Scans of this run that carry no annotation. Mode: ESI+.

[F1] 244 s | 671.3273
339.183=362, 340.188=91, 341.196=77, 353.163=146, 355.178=999, 356.181=165, 357.193=211, 359.209=65, 509.267=138, 510.276=42, 671.327=964

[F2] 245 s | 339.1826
67.018=21, 81.038=39, 85.031=20, 105.005=19, 117.042=21, 119.059=41, 121.032=19, 123.087=29, 131.059=46, 133.077=36, 142.047=19, 143.057=30, 145.076=36, 151.052=24, 156.066=26, 159.058=20, 159.089=28, 161.109=32, 164.998=20, 185.075=26, 218.903=21, 339.183=999

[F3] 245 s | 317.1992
91.021=519, 93.038=519, 105.039=838, 107.055=817, 119.057=986, 121.073=745, 131.058=999, 133.073=917, 143.060=594, 145.076=956, 147.092=802, 157.077=904, 159.056=563, 159.093=761, 161.072=525, 169.078=728, 171.094=646, 177.067=546, 183.096=797, 197.112=534, 201.108=480, 227.126=536

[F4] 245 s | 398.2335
111.051=22, 115.930=12, 131.060=11, 133.072=7, 135.057=9, 139.049=9, 143.057=7, 145.075=16, 161.071=9, 181.079=7, 185.110=8, 199.124=13, 227.124=9, 337.170=19, 338.174=7, 339.183=74, 340.186=16, 353.195=11, 355.180=23, 357.193=7, 371.209=65, 398.233=999

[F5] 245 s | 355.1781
91.020=116, 93.036=64, 119.057=85, 131.058=128, 143.060=68, 145.073=80, 155.062=55, 156.011=54, 157.078=98, 159.013=55, 159.093=129, 163.055=50, 171.094=53, 179.064=62, 181.079=145, 183.096=77, 187.092=63, 313.133=70, 315.172=59, 325.162=57, 353.163=120, 355.178=999

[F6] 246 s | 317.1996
93.038=582, 105.039=777, 107.055=686, 119.056=842, 121.073=502, 131.058=724, 133.074=999, 143.059=737, 145.076=976, 147.091=636, 149.070=517, 157.077=886, 159.092=869, 161.072=490, 169.078=660, 171.095=682, 173.110=540, 177.069=554, 183.096=711, 197.112=642, 253.180=641, 299.187=838

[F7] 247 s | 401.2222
105.039=22, 107.054=16, 143.093=17, 173.072=14, 177.039=17, 191.080=14, 311.160=21, 321.173=24, 327.154=14, 329.166=19, 339.181=102, 340.187=32, 343.145=16, 353.198=23, 369.188=32, 371.209=167, 372.210=17, 373.162=24, 391.167=24, 398.235=49, 399.204=125, 401.222=999

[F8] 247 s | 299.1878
93.037=302, 105.039=628, 107.055=313, 117.042=297, 119.057=497, 131.059=467, 133.073=283, 143.059=464, 145.075=999, 149.071=318, 155.060=392, 157.077=770, 159.092=434, 161.073=277, 163.089=304, 169.078=836, 171.093=447, 183.094=606, 197.111=467, 211.126=306, 253.178=615, 299.185=471

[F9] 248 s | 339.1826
79.018=33, 95.052=44, 105.039=33, 109.034=31, 109.070=28, 117.041=29, 131.059=54, 133.076=42, 136.904=39, 143.059=53, 145.077=28, 147.094=30, 151.054=27, 154.917=27, 159.092=56, 161.108=44, 175.050=37, 209.113=29, 301.158=30, 321.164=35, 337.180=58, 339.182=999

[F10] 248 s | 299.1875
91.020=429, 93.037=451, 105.039=706, 107.055=796, 119.057=616, 131.058=700, 133.075=486, 143.059=583, 145.076=846, 155.060=660, 157.077=958, 159.093=402, 163.090=463, 169.077=999, 171.095=517, 173.111=376, 175.089=371, 183.096=416, 185.111=538, 197.113=656, 201.107=376, 253.180=517

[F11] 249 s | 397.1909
95.054=54, 115.933=81, 130.976=54, 133.073=64, 133.942=83, 135.053=62, 147.089=54, 161.072=76, 161.109=54, 169.074=51, 171.028=44, 171.093=89, 173.074=52, 209.115=50, 241.104=49, 321.177=45, 337.168=107, 339.180=363, 340.184=69, 355.173=177, 356.182=75, 397.190=999

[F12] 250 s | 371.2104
105.041=37, 107.053=59, 109.071=46, 131.059=36, 133.074=42, 143.061=77, 144.066=58, 145.039=63, 145.075=35, 155.059=35, 157.077=43, 163.053=36, 184.094=33, 185.074=49, 229.901=40, 247.913=69, 253.179=34, 313.165=56, 315.177=40, 352.176=36, 369.193=110, 371.211=999

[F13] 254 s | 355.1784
112.961=264, 119.057=191, 130.974=431, 133.074=181, 145.075=148, 147.006=196, 148.987=255, 156.011=766, 158.972=267, 170.973=152, 176.985=129, 181.079=146, 183.092=148, 188.986=161, 195.096=226, 200.986=132, 203.005=163, 276.114=142, 293.040=157, 315.152=265, 353.163=482, 355.177=999

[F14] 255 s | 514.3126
171.095=43, 251.112=51, 276.119=40, 291.256=47, 320.159=48, 379.271=66, 388.271=152, 389.278=55, 390.290=223, 391.293=83, 434.330=38, 450.316=853, 451.318=155, 452.275=167, 454.292=155, 455.291=47, 478.151=85, 499.290=64, 512.295=76, 514.314=999

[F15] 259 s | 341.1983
93.037=36, 98.949=40, 107.054=38, 108.975=78, 109.003=32, 126.003=181, 131.059=60, 135.056=38, 147.094=34, 154.001=46, 159.091=78, 160.977=31, 167.065=30, 183.096=64, 184.104=38, 199.125=31, 211.093=32, 223.019=42, 285.168=50, 332.018=132, 339.180=329, 341.198=999

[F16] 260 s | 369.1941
84.926=34, 93.038=39, 95.053=30, 107.019=31, 117.040=33, 119.058=51, 133.072=46, 137.034=39, 151.086=40, 161.073=37, 171.096=30, 176.092=30, 179.086=32, 197.112=47, 227.128=33, 269.923=31, 289.166=47, 297.975=33, 353.144=35, 353.202=101, 355.943=30, 369.195=999

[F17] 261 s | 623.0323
289.930=48, 331.944=85, 351.950=59, 393.963=156, 413.971=100, 415.966=111, 455.984=141, 457.979=39, 475.989=172, 477.984=293, 540.004=806, 541.006=91, 558.016=273, 623.032=999

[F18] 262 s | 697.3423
276.115=20, 339.181=14, 347.086=6, 357.147=48, 358.150=10, 381.198=7, 383.178=18, 385.190=13, 535.285=102, 536.290=25, 694.333=5, 697.342=999

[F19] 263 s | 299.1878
105.039=880, 131.058=700, 133.074=746, 143.060=742, 145.076=776, 147.091=472, 155.061=715, 157.076=976, 159.093=902, 169.078=840, 171.094=799, 173.073=453, 183.095=887, 185.111=498, 197.113=746, 211.128=652, 213.145=490, 215.125=631, 223.130=527, 253.179=780, 281.177=575, 299.187=999

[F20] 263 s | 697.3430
253.180=37, 281.175=50, 299.186=61, 325.206=30, 339.182=115, 353.166=39, 355.150=27, 363.161=138, 364.160=58, 369.194=62, 371.211=32, 379.179=94, 380.188=33, 381.193=54, 383.175=153, 383.211=118, 384.180=29, 385.191=97, 385.223=92, 535.286=123, 536.293=28, 697.341=999

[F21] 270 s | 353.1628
95.053=23, 107.053=22, 119.056=19, 121.037=13, 121.072=17, 137.068=29, 145.076=15, 147.057=13, 147.093=16, 149.068=14, 157.080=23, 165.069=17, 173.073=18, 175.091=21, 183.094=20, 187.091=20, 247.915=14, 293.140=13, 309.165=13, 311.156=19, 329.168=16, 353.162=999

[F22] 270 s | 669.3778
339.182=47, 353.163=999, 354.166=227, 355.178=222

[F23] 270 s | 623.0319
269.923=37, 289.930=49, 331.944=85, 351.952=48, 373.955=36, 393.963=162, 413.970=116, 415.966=108, 455.982=140, 457.979=47, 475.988=180, 477.985=316, 540.004=820, 541.007=80, 558.016=256, 623.032=999

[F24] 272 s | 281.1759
119.057=225, 145.075=207, 159.055=219, 169.078=360, 181.078=224, 183.094=311, 193.078=216, 197.112=389, 207.096=256, 211.094=264, 211.130=245, 223.130=668, 224.100=376, 225.109=596, 238.155=375, 239.125=669, 251.129=256, 252.129=233, 253.179=263, 263.162=221, 266.151=232, 281.175=999

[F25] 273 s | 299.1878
93.037=556, 105.040=787, 107.056=612, 119.056=871, 121.073=565, 131.059=799, 133.074=713, 143.059=638, 145.075=999, 155.061=546, 157.077=871, 159.093=843, 161.073=601, 169.078=726, 171.093=745, 183.095=809, 197.111=789, 223.129=547, 241.143=674, 253.178=768, 281.177=828, 299.186=630

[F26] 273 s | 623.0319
289.931=46, 331.943=67, 351.951=67, 393.961=155, 413.969=100, 415.965=109, 455.982=141, 457.977=41, 475.989=164, 477.985=284, 540.003=767, 541.004=87, 558.015=262, 559.020=36, 623.032=999

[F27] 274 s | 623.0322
269.923=38, 289.931=68, 290.916=37, 331.943=81, 351.951=82, 353.947=43, 373.957=40, 393.963=181, 395.959=38, 413.971=117, 415.966=122, 455.983=166, 457.978=48, 475.989=189, 477.986=321, 478.981=40, 540.003=895, 541.005=92, 558.015=278, 623.031=999

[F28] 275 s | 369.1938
100.940=10, 105.040=12, 121.036=9, 133.075=20, 145.075=29, 151.088=16, 157.077=14, 160.098=13, 161.072=14, 171.093=18, 173.071=12, 178.072=10, 181.074=17, 185.111=17, 189.105=10, 200.096=10, 217.101=10, 225.076=11, 254.917=10, 337.174=13, 341.159=13, 369.195=999

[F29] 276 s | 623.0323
289.930=60, 331.943=103, 351.951=62, 353.946=43, 393.964=187, 413.969=131, 415.967=122, 455.982=183, 457.980=43, 475.990=170, 477.986=333, 540.004=832, 541.008=101, 558.015=265, 623.031=999

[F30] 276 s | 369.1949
81.035=36, 100.939=21, 109.072=24, 116.034=28, 135.053=24, 145.075=34, 151.088=33, 157.078=57, 160.994=30, 162.981=24, 173.072=27, 201.025=24, 211.126=21, 215.023=22, 224.181=43, 239.087=25, 262.118=24, 297.979=35, 311.118=26, 346.879=24, 357.168=23, 369.194=999

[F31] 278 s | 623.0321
289.929=56, 331.944=75, 351.950=70, 393.963=150, 413.970=109, 415.966=92, 455.983=150, 457.980=45, 475.991=156, 477.985=290, 540.004=804, 541.007=90, 558.015=280, 623.032=999

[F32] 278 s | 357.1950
81.035=74, 105.040=183, 107.055=153, 117.040=83, 119.057=176, 131.058=223, 133.074=170, 143.059=162, 145.075=202, 147.055=111, 147.093=166, 155.061=138, 157.078=121, 159.093=145, 169.078=110, 173.111=90, 175.053=85, 183.098=126, 197.111=83, 211.127=87, 355.179=999, 357.195=137

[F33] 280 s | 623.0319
289.930=52, 331.943=84, 351.950=45, 373.955=40, 393.962=169, 413.971=110, 415.966=105, 455.981=155, 457.978=45, 475.989=164, 477.985=326, 540.004=807, 541.006=94, 558.015=265, 623.032=999

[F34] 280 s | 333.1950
105.039=46, 107.055=42, 109.071=58, 119.056=43, 121.073=45, 133.075=53, 135.054=54, 137.069=130, 149.071=153, 161.072=42, 165.068=999, 166.072=81, 175.089=51, 177.068=118, 189.070=126, 191.085=72, 203.087=294, 204.092=57, 205.102=80, 217.103=56, 283.155=74, 301.166=58

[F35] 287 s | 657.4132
339.183=742, 340.186=156, 341.198=999, 342.202=214, 343.211=58, 357.193=125

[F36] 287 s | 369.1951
93.039=39, 100.939=44, 105.039=54, 107.055=82, 109.073=41, 119.056=57, 135.091=40, 136.094=64, 146.081=40, 157.077=59, 159.009=38, 171.054=41, 173.108=42, 185.026=39, 185.112=88, 203.049=50, 261.069=39, 297.101=44, 313.139=63, 317.987=45, 367.173=150, 369.195=999

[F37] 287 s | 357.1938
105.038=107, 109.072=98, 121.072=106, 123.052=76, 133.074=88, 143.059=128, 144.067=73, 145.075=80, 147.091=97, 155.062=131, 157.077=200, 159.093=135, 173.110=141, 182.088=81, 183.094=90, 187.093=75, 197.112=395, 215.125=146, 299.187=97, 301.201=84, 355.179=999, 357.193=253

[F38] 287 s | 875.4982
305.159=26, 315.112=42, 339.182=129, 383.174=71, 503.238=55, 504.243=28, 527.292=41, 541.275=95, 542.283=82, 543.287=35, 559.285=181, 560.291=51, 631.325=217, 632.327=74, 699.387=150, 700.395=61, 701.397=28, 843.476=25, 857.484=59, 858.489=33, 873.484=28, 875.497=999

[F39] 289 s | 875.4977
305.161=44, 315.108=32, 339.183=148, 340.186=24, 383.177=59, 503.237=56, 504.238=27, 527.292=31, 541.277=93, 542.283=91, 543.286=29, 559.287=151, 560.289=64, 631.325=146, 632.327=58, 699.390=147, 700.392=51, 701.397=19, 843.471=19, 857.482=58, 858.491=39, 875.497=999

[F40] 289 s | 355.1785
97.032=61, 105.038=100, 121.071=152, 131.059=183, 133.075=68, 141.045=72, 143.058=183, 145.074=77, 153.067=56, 155.062=69, 157.075=148, 159.056=104, 159.095=121, 167.120=67, 172.062=60, 181.077=54, 185.076=55, 187.123=74, 197.111=126, 241.058=92, 353.159=71, 355.178=999

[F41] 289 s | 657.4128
339.183=999, 340.186=203, 341.197=185, 342.201=42, 357.194=181, 358.197=43

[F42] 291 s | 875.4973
339.183=124, 340.184=30, 354.171=21, 383.176=59, 503.239=41, 527.295=182, 528.298=66, 529.302=20, 541.277=102, 542.282=86, 543.291=28, 559.284=179, 560.288=53, 631.325=75, 632.329=39, 699.389=199, 700.393=99, 701.394=24, 857.488=65, 858.487=40, 873.483=23, 875.496=999

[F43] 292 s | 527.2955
467.272=329, 468.276=97, 469.280=19, 527.295=999

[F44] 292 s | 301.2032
81.036=274, 93.037=333, 105.039=694, 107.055=444, 119.057=537, 121.073=267, 131.058=582, 133.074=535, 135.090=264, 143.060=494, 145.075=567, 147.091=445, 151.050=309, 157.077=999, 159.093=644, 161.073=272, 161.109=287, 171.094=507, 173.110=290, 185.111=412, 199.127=510, 255.195=519

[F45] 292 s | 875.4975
339.183=109, 340.188=27, 347.176=25, 383.175=62, 503.237=44, 527.297=175, 528.300=74, 541.275=114, 542.280=104, 543.287=36, 559.286=132, 560.290=36, 631.324=58, 632.335=27, 699.390=332, 700.393=148, 701.391=33, 843.471=32, 857.490=53, 858.491=44, 873.483=26, 875.497=999

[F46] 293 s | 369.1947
114.976=35, 117.042=50, 119.056=37, 121.074=35, 131.059=35, 133.071=32, 138.960=36, 143.064=38, 148.103=39, 151.087=73, 163.048=32, 164.059=43, 165.030=35, 166.071=41, 224.185=34, 237.149=38, 289.979=35, 307.109=31, 341.165=31, 357.157=40, 367.177=89, 369.194=999

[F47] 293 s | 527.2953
467.273=342, 468.275=104, 469.280=16, 527.295=999

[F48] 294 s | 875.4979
339.183=146, 340.187=38, 377.219=26, 383.174=45, 503.238=49, 504.238=26, 527.296=31, 541.273=100, 542.283=105, 543.283=30, 559.285=136, 560.291=46, 631.323=129, 632.327=54, 644.363=20, 699.391=212, 700.391=92, 701.398=28, 857.486=84, 858.491=51, 873.479=25, 875.497=999

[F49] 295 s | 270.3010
102.096=18, 105.038=16, 175.128=12, 184.185=29, 186.200=290, 187.205=45, 270.301=999

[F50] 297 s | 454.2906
152.043=76, 290.243=41, 319.249=84, 374.294=119, 390.289=999, 391.293=280, 439.266=52, 454.291=677

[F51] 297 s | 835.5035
95.054=296, 105.040=254, 107.055=245, 121.072=250, 135.090=390, 147.091=389, 159.093=347, 173.109=321, 175.055=999, 175.088=215, 175.126=310, 177.070=257, 187.052=230, 189.068=226, 215.088=299, 215.161=272, 259.156=462, 341.202=243, 415.219=289, 433.232=382, 449.226=297, 833.488=403

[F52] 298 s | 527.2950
467.272=252, 468.275=76, 469.279=16, 527.295=999

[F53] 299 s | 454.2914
121.072=51, 152.043=43, 171.095=53, 179.120=41, 242.109=44, 319.246=76, 347.181=66, 374.293=131, 390.291=999, 391.290=350, 392.303=157, 454.291=624

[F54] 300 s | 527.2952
467.272=300, 468.275=89, 469.280=15, 527.295=999

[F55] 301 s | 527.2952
467.272=302, 468.276=101, 469.276=15, 527.295=999

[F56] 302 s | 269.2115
105.039=244, 119.057=400, 121.073=187, 131.058=291, 133.073=355, 143.060=470, 145.076=446, 147.091=408, 156.069=227, 157.077=797, 159.093=561, 161.109=252, 171.094=618, 173.109=440, 185.111=664, 187.126=214, 199.127=712, 211.129=260, 213.145=790, 214.151=188, 227.161=388, 269.212=999

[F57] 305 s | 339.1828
81.036=126, 91.021=128, 98.947=134, 105.038=146, 107.057=193, 109.032=181, 117.043=172, 121.073=181, 131.056=383, 133.075=175, 143.059=140, 145.077=326, 147.093=203, 149.077=132, 157.075=299, 159.093=147, 185.111=235, 195.011=175, 311.137=125, 333.238=137, 337.165=396, 339.183=999

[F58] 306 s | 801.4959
125.069=14, 135.093=8, 143.081=13, 339.183=9, 454.294=9, 468.277=7, 483.269=10, 485.284=164, 486.287=55, 487.290=12, 703.448=7, 783.483=12, 798.468=7, 799.482=52, 801.496=999

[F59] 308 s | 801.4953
339.184=14, 485.283=167, 486.288=55, 487.289=11, 757.504=7, 783.480=9, 799.478=34, 801.496=999

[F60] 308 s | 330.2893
74.024=633, 93.038=66, 95.053=73, 107.056=60, 109.071=54, 119.057=60, 130.059=137, 252.253=113, 254.268=174, 255.272=52, 264.254=338, 265.247=76, 266.270=142, 268.249=59, 270.265=244, 282.265=999, 283.269=119, 294.266=294, 300.277=254, 312.277=163, 328.249=47, 330.291=92

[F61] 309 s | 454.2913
94.008=43, 133.073=53, 144.055=71, 147.090=49, 152.041=43, 157.079=44, 178.112=53, 187.126=43, 191.119=46, 203.124=64, 233.103=47, 236.148=60, 242.111=40, 290.246=51, 319.251=75, 374.292=52, 390.290=999, 391.294=230, 392.297=66, 397.194=47, 439.265=59, 454.293=517

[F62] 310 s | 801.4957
339.184=14, 467.273=10, 483.263=14, 485.284=259, 486.287=81, 487.291=11, 783.485=12, 799.479=47, 801.495=999

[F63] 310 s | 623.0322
289.929=49, 331.942=71, 351.950=58, 393.963=167, 413.969=96, 415.965=106, 455.982=138, 457.976=39, 475.990=153, 477.985=277, 540.004=842, 541.007=86, 558.015=249, 623.032=999

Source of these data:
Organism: Sarcophyton glaucum
MS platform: maXis
Preparation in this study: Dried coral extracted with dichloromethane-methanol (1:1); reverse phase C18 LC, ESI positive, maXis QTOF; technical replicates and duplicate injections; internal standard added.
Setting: Short Drop-Off
Material: soft coral crude extract
Extract: dichloromethane-methanol (1:1)
Method: C18 reverse phase, ESI positive, maXis
Strain: S. glaucum clade F
Latitude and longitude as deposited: 7.27 N, 134.53 E
Title: Sarcophyton coral samples from Palau
